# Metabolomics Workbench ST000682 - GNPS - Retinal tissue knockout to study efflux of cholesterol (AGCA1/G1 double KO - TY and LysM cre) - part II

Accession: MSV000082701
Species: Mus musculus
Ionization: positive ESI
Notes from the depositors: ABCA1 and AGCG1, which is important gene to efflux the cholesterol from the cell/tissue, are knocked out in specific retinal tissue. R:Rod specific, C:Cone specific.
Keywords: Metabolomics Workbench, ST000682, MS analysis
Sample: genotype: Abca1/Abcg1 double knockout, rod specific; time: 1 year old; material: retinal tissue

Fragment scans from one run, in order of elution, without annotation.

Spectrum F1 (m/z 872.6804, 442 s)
184.0726:10 633.5841:2 677.5507:11 758.5016:2 760.5869:17 775.5261:6 805.6773:87 814.6289:44 818.5660:100 818.6711:4 872.6779:17

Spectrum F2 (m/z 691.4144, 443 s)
227.1794:2 239.2380:2 257.2492:3 293.2265:7 301.1413:13 311.2361:8 313.2743:100 385.2747:22 413.2654:34 623.5060:21 641.5167:19 658.5416:70 691.4220:10

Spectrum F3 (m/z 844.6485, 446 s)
184.0725:2 197.0816:5 579.5350:5 601.5181:5 663.4954:100 679.3616:7 679.4711:45 699.4971:20 699.5628:75 703.5671:6 784.5067:3 786.5809:3 788.5905:2 801.5460:5 827.6104:3

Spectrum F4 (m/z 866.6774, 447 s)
184.0721:8 197.0798:2 301.1401:3 579.5233:2 588.5278:49 663.4960:36 679.4705:16 681.5765:3 699.4915:8 699.5621:21 699.6517:2 703.5558:5 784.5242:3 784.5786:3 786.5962:6 788.6133:2 801.5381:5 827.6220:3 844.5850:100

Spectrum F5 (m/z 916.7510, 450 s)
184.0713:4 309.2763:8 631.5649:13 685.5518:2 767.4955:3 770.5099:3 772.6167:100 783.5271:6 826.5728:90 826.7207:3

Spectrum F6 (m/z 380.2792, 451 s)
60.0832:2 102.1279:53 301.1397:100 366.2666:15 380.2758:3

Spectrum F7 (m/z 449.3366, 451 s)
59.0629:100 279.0893:2 301.1413:57 366.2607:11 380.2154:2 380.2814:3 449.3401:25

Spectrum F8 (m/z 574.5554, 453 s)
149.0225:6 205.0842:2 262.2517:16 279.1599:5 391.2829:5 478.3867:3 550.6276:100 574.5513:35

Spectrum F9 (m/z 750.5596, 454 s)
88.1129:10 683.5028:1 685.4362:5 721.5062:19 726.5380:5 748.1636:1 750.5560:100

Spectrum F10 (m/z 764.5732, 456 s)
102.1284:14 184.0733:3 294.3179:2 307.2997:2 339.2898:50 367.3195:3 392.2939:20 462.2950:2 565.5533:4 579.5378:4 589.5541:15 663.4559:6 706.5714:5 712.5668:2 730.5757:76 764.5773:100

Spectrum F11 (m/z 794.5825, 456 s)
132.1380:4 184.0730:38 653.5424:2 790.6339:100

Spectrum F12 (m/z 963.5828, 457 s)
184.0739:9 301.1402:3 651.5364:14 685.4335:44 790.6265:25 792.5493:9 848.6281:9 848.6793:6 866.6611:100 963.5780:32

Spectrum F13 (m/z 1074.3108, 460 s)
282.2787:1 297.0821:1 299.0632:2 300.0611:1 354.2764:1 355.0699:5 356.0707:2 357.0674:2 359.0296:1 361.0257:1 371.1013:7 372.1016:3 373.0974:4 429.0881:3 430.0892:2 431.0871:2 445.1200:4 446.1223:2 447.1183:3 503.1076:1 504.1075:1 505.1067:1 623.5055:1 695.5029:1 838.6307:1 1016.7157:12 1039.2693:10 1074.3086:100

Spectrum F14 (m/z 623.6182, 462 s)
59.0634:9 250.2498:5 252.2664:3 264.2678:35 282.2812:6 292.2992:5 301.1392:23 302.1453:23 544.5455:10 562.5560:100 565.5625:2 580.3030:4 580.5519:53 623.6185:66

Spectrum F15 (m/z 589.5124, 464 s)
149.0231:100 167.0351:10 279.1595:11 391.2856:42 391.3196:4 464.3648:4 464.4848:3

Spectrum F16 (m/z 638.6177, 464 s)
59.0621:14 149.0231:100 167.0331:15 209.0764:4 279.1591:36 290.2647:6 313.2724:11 314.2791:10 364.2853:3 364.3043:3 365.2992:13 391.2859:69 391.3088:14 464.3680:5 464.3965:8 509.1930:9 557.5204:4 589.3419:5 589.4534:10 589.4904:13 589.5198:89 589.5782:5 603.5180:9 603.5389:12 621.3042:17 621.5124:3 621.5388:10 638.6240:28

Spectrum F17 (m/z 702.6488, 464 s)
59.0630:19 149.0222:35 167.0311:10 205.0856:7 279.1604:39 311.2884:7 313.2729:28 314.2766:6 339.2848:6 364.2898:7 365.3046:10 391.2810:100 413.3128:6 589.4807:9 589.5206:31 589.5741:13 603.5218:14 621.3096:8 621.5215:9 638.3300:5 638.5614:21 638.6053:19 669.5446:10 686.4206:22 686.4539:43 686.5694:32 686.5934:17 702.6439:15

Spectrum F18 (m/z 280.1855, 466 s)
121.0289:5 122.0316:3 149.0231:100 150.0263:61 205.0858:4 206.0888:11

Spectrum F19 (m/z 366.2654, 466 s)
88.1127:100 149.0234:32 150.0264:32 206.0898:4 280.1617:3 366.2655:6

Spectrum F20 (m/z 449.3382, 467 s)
59.0628:87 149.0226:4 150.0259:4 301.1411:7 366.2659:12 413.2661:100 449.3375:31

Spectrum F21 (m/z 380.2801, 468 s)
60.0816:2 102.1285:52 149.0199:2 251.0459:2 279.1031:2 301.1404:100 337.2073:3 337.2307:6 352.2387:2 352.2607:2 352.3578:19 380.2754:4

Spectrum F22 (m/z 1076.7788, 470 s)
184.0728:5 857.6446:12 981.6389:15 1018.7258:100 1040.7111:52 1076.7811:43

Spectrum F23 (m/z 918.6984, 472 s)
184.0717:5 586.5896:2 604.6048:9 766.6573:25 784.5947:17 784.6654:12 832.6522:100 918.6932:33

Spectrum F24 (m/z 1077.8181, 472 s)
184.0728:4 918.6919:2 997.6049:4 1018.7215:5 1019.7269:100 1056.6810:23

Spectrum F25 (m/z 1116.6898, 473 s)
184.0725:3 1018.7247:5 1019.7283:100 1056.6821:5 1077.7761:22 1116.6904:22

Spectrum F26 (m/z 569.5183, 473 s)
59.0617:15 69.0696:3 175.1293:12 175.1397:5 233.1763:14 301.1391:4 302.1351:4 302.1515:31 309.2258:26 313.2684:33 313.2776:10 317.1200:20 337.2133:14 337.2346:7 354.2215:2 354.2409:7 354.2582:26 354.2805:26 354.3383:2 354.3659:18 367.2688:54 384.2054:9 384.2422:9 384.2979:29 384.3346:100 551.4940:21 551.5255:8

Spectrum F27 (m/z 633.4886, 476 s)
576.5673:4 617.5122:100 623.5002:20

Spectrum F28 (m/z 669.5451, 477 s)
293.2232:4 311.2362:11 341.3072:15 361.2638:3 385.2719:4 387.2885:12 562.4095:3 576.5771:2 609.5148:2 615.5475:3 617.5103:100 617.5613:30 623.4937:10 623.5222:6 627.5387:6 633.3820:3 633.4891:32 633.5850:3 644.4664:3 644.5366:24 644.5769:9 649.5185:65 649.6070:2 669.5365:65

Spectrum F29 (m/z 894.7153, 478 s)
184.0715:5 301.1400:3 616.5641:41 692.5275:85 707.5002:74 727.4769:4 727.5951:100 894.7070:45

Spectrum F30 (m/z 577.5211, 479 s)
135.1164:3 149.0222:97 149.1366:2 167.0328:11 239.2514:3 247.2443:3 252.2700:2 264.2683:6 265.2706:3 279.1610:14 352.3599:5 391.2831:66 478.2154:4 478.2802:2 478.3892:79 478.4352:3 478.4978:6 559.5651:3 577.5198:100
